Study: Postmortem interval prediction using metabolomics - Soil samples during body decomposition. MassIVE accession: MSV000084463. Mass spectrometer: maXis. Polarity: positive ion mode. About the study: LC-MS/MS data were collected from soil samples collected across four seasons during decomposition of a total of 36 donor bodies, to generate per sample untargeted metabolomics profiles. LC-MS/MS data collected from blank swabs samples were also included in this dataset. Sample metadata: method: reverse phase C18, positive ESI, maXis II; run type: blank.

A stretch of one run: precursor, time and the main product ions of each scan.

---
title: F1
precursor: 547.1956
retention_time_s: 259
x: [189.045, 233.011, 233.047, 233.076, 307.923, 319.941, 337.049, 337.102, 338.103, 339.080, 339.118, 365.132]
i: [2, 3, 5, 8, 2, 2, 15, 100, 11, 4, 7, 4]

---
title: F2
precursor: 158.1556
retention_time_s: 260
x: [103.090, 141.094, 142.961, 158.152]
i: [6, 5, 5, 100]

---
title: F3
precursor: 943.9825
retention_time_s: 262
x: [183.037, 196.146, 314.779, 314.840, 338.111, 363.052, 365.136, 379.011, 405.022, 460.964, 566.083, 628.875, 633.331, 649.216, 663.368, 687.028, 882.002, 943.982]
i: [7, 9, 9, 11, 9, 10, 9, 6, 19, 9, 8, 10, 12, 9, 14, 10, 10, 100]

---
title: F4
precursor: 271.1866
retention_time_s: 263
x: [111.909, 123.116, 211.205, 224.932, 235.204, 253.210, 271.188]
i: [4, 8, 15, 4, 5, 7, 100]

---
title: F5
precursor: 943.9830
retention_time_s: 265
x: [150.975, 234.061, 320.968, 321.172, 353.028, 379.091, 398.110, 406.976, 421.045, 496.118, 546.867, 649.238, 657.204, 692.070, 758.888, 769.246, 929.083, 943.994]
i: [6, 11, 8, 4, 6, 9, 8, 7, 8, 14, 5, 4, 8, 5, 9, 6, 8, 100]

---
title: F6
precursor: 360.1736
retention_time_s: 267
x: [105.027, 163.015, 163.033, 163.073, 164.075, 165.048, 303.238, 319.216, 331.200, 339.209, 343.149]
i: [13, 7, 11, 100, 13, 6, 5, 3, 7, 5, 5]

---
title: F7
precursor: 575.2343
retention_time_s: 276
x: [95.015, 233.084, 245.052, 261.031, 261.102, 263.144, 307.193, 337.022, 337.101, 338.113, 339.099, 339.217, 341.243, 365.025, 365.135, 366.135, 431.410, 493.349]
i: [7, 12, 6, 8, 26, 5, 7, 4, 57, 15, 8, 4, 5, 5, 100, 33, 4, 4]

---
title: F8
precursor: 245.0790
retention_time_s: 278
x: [85.107, 124.085, 185.078, 209.117]
i: [100, 61, 51, 26]

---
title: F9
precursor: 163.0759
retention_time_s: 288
x: [105.028]
i: [100]

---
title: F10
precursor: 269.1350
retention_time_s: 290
x: [109.085, 211.189, 240.982, 251.197, 263.053, 267.145]
i: [92, 94, 100, 22, 36, 70]

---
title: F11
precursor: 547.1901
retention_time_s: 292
x: [164.985, 207.082, 233.073, 247.086, 308.106, 336.996, 337.023, 337.106, 338.114, 342.387, 388.362, 427.091, 481.064, 487.104, 511.169, 545.159]
i: [2, 2, 11, 3, 5, 3, 5, 100, 23, 3, 3, 3, 3, 3, 5, 2]

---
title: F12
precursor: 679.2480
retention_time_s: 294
x: [337.102, 338.103, 339.101, 365.017, 365.133, 366.138, 367.141]
i: [64, 13, 4, 4, 100, 30, 3]

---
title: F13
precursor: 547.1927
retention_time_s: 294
x: [190.918, 207.038, 226.919, 233.072, 234.072, 258.949, 337.035, 337.100, 337.193, 338.008, 338.107, 339.110, 341.283, 365.943, 417.161, 428.932, 460.979, 532.934]
i: [3, 3, 3, 17, 3, 3, 5, 100, 4, 3, 25, 3, 3, 2, 2, 3, 4, 3]

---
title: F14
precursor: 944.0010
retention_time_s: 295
x: [288.170, 308.944, 338.081, 338.101, 356.680, 407.049, 423.999, 469.278, 476.028, 583.278, 588.791, 664.894, 735.981, 747.060, 882.920, 883.156, 900.087, 940.958]
i: [55, 70, 34, 45, 100, 45, 68, 49, 42, 47, 49, 49, 48, 65, 55, 44, 68, 48]

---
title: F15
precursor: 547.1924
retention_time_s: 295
x: [233.031, 233.080, 234.079, 242.726, 267.997, 336.964, 337.102, 338.074, 338.110, 339.107, 389.056, 413.951, 453.898, 479.955, 486.110, 500.192]
i: [2, 19, 8, 3, 4, 2, 100, 17, 16, 4, 3, 2, 3, 3, 3, 4]

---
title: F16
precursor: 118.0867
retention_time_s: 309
x: [109.822, 118.087]
i: [17, 100]

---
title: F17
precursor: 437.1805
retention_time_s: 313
x: [261.106, 303.084, 328.750, 331.234, 340.147, 340.246, 397.146, 399.071, 427.798]
i: [58, 45, 27, 88, 53, 52, 100, 18, 48]

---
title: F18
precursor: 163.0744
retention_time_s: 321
x: [105.038, 106.053]
i: [100, 17]

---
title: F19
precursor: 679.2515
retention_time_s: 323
x: [337.104, 338.108, 339.115, 365.036, 365.135, 366.138]
i: [56, 11, 3, 4, 100, 14]

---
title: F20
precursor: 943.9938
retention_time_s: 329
x: [316.959, 337.067, 337.112, 339.191, 365.126, 371.262, 393.043, 446.964, 454.920, 461.095, 471.904, 511.946, 663.350, 713.752, 713.959, 773.458, 902.028, 943.986]
i: [7, 15, 30, 10, 11, 8, 13, 15, 10, 13, 10, 8, 13, 7, 9, 12, 7, 100]

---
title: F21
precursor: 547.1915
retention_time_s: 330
x: [149.987, 233.006, 233.079, 234.079, 249.152, 249.939, 296.258, 335.147, 337.035, 337.104, 338.019, 338.057, 338.112, 339.099, 340.082, 381.825, 526.989, 538.525]
i: [4, 3, 16, 5, 2, 3, 3, 3, 10, 100, 3, 2, 25, 4, 3, 4, 4, 2]

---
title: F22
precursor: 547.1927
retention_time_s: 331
x: [115.958, 178.990, 232.071, 233.074, 242.082, 255.045, 257.896, 336.966, 337.028, 337.099, 337.722, 338.096, 358.106, 431.896, 529.002]
i: [3, 2, 3, 16, 2, 2, 3, 4, 4, 100, 2, 23, 2, 3, 3]

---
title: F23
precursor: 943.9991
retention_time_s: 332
x: [171.121, 193.108, 373.054, 375.030, 388.862, 453.066, 473.844, 477.089, 479.037, 488.775, 500.716, 633.212, 663.287, 686.917, 695.005, 740.772, 769.014, 944.001]
i: [9, 5, 8, 9, 5, 7, 7, 6, 7, 5, 5, 9, 5, 5, 6, 7, 4, 100]

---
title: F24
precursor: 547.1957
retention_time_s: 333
x: [153.026, 233.062, 233.082, 311.144, 319.191, 336.212, 337.036, 337.104, 337.188, 338.107, 354.157, 366.133, 451.941, 524.091, 527.028]
i: [6, 6, 12, 5, 5, 4, 4, 100, 11, 44, 5, 6, 2, 3, 4]

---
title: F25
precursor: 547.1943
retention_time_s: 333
x: [184.171, 228.912, 231.044, 233.028, 233.077, 234.025, 234.074, 251.114, 326.081, 337.022, 337.098, 338.046, 338.108, 340.089, 342.925, 389.049, 484.847, 525.965]
i: [3, 3, 3, 4, 18, 3, 4, 3, 3, 4, 100, 4, 20, 3, 3, 4, 4, 3]

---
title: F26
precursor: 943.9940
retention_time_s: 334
x: [333.013, 337.103, 338.101, 394.040, 394.161, 400.121, 416.986, 435.142, 495.273, 525.122, 638.353, 669.043, 756.279, 843.889, 863.061, 881.663, 939.816, 943.990]
i: [4, 6, 8, 6, 9, 12, 7, 5, 4, 6, 6, 5, 8, 6, 3, 4, 4, 100]

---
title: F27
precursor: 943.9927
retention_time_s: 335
x: [167.077, 337.100, 366.014, 425.062, 455.135, 548.330, 552.000, 609.273, 626.879, 628.045, 629.874, 630.036, 644.982, 724.969, 735.958, 876.834, 900.675, 943.993]
i: [6, 9, 7, 5, 4, 7, 7, 6, 6, 6, 5, 6, 6, 6, 5, 9, 5, 100]

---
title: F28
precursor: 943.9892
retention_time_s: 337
x: [97.065, 258.103, 261.108, 286.157, 358.096, 396.878, 411.023, 465.044, 469.250, 477.022, 498.992, 521.265, 537.079, 709.301, 793.021, 815.044, 941.103, 942.025]
i: [100, 55, 51, 60, 56, 55, 80, 67, 43, 45, 47, 59, 49, 48, 47, 48, 81, 45]

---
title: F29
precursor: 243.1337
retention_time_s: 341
x: [113.103, 165.046, 170.115, 184.094, 243.131]
i: [2, 10, 9, 12, 100]

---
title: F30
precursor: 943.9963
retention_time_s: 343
x: [267.151, 283.842, 299.158, 313.006, 321.211, 337.080, 337.112, 348.090, 350.898, 429.069, 434.898, 462.175, 604.094, 628.828, 887.506, 928.452, 938.945, 943.996]
i: [7, 7, 9, 9, 8, 7, 9, 10, 6, 5, 7, 6, 6, 5, 9, 7, 7, 100]
